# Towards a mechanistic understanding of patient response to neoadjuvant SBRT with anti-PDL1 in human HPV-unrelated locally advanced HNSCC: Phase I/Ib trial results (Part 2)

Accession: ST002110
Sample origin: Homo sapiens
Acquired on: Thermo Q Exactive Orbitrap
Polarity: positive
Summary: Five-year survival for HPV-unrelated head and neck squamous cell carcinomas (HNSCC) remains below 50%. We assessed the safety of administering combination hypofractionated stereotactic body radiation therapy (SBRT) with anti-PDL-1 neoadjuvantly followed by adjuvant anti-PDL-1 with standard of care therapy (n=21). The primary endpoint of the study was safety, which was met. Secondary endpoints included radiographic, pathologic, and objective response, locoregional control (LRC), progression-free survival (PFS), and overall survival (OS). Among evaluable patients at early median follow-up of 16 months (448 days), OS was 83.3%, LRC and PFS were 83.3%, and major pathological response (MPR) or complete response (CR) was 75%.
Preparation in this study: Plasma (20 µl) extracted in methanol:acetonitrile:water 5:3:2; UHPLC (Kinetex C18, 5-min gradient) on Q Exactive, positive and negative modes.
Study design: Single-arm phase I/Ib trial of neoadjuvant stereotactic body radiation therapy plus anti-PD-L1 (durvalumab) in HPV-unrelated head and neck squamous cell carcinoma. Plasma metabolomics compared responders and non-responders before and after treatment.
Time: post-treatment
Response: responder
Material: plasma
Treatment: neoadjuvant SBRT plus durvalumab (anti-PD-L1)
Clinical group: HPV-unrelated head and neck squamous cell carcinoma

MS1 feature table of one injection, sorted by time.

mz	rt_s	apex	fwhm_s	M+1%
83.038	19	2.3e4	6	-
241.216	19	2.0e4	3	-
195.138	19	2.0e4	16	-
121.971	20	2.9e4	19	-
126.128	20	2.4e4	9	-
205.107	20	2.2e4	5	-
392.287	20	2.2e4	2	-
84.960	20	1.8e4	3	-
116.524	20	2.2e4	11	-
132.035	20	3.0e4	4	-
206.988	20	2.2e4	7	-
147.113	20	1.8e4	3	-
158.972	21	2.5e4	21	-
138.480	21	2.5e4	16	-
155.002	21	2.5e4	4	-
188.997	21	2.3e4	7	-
209.153	21	2.3e4	5	-
76.076	21	1.9e4	9	-
200.018	21	1.9e4	4	-
123.117	21	1.9e4	3	-
99.014	21	7.2e4	3	-
129.054	21	2.8e4	5	-
307.889	21	2.5e4	8	-
163.075	21	2.5e4	16	-
123.080	21	2.3e4	31	-
271.226	21	2.2e4	8	-
351.012	21	2.1e4	10	-
112.076	21	1.9e4	13	-
223.096	21	1.7e4	3	-
157.097	21	2.6e4	21	-
125.060	21	2.2e4	27	-
176.927	21	2.0e4	4	-
165.091	21	1.8e4	3	-
156.984	21	1.7e4	5	-
200.991	21	1.5e4	4	-
202.012	22	1.8e4	5	-
91.054	22	1.4e4	6	-
156.997	22	2.0e4	4	-
166.943	23	2.0e4	3	-
116.082	23	2.5e4	17	-
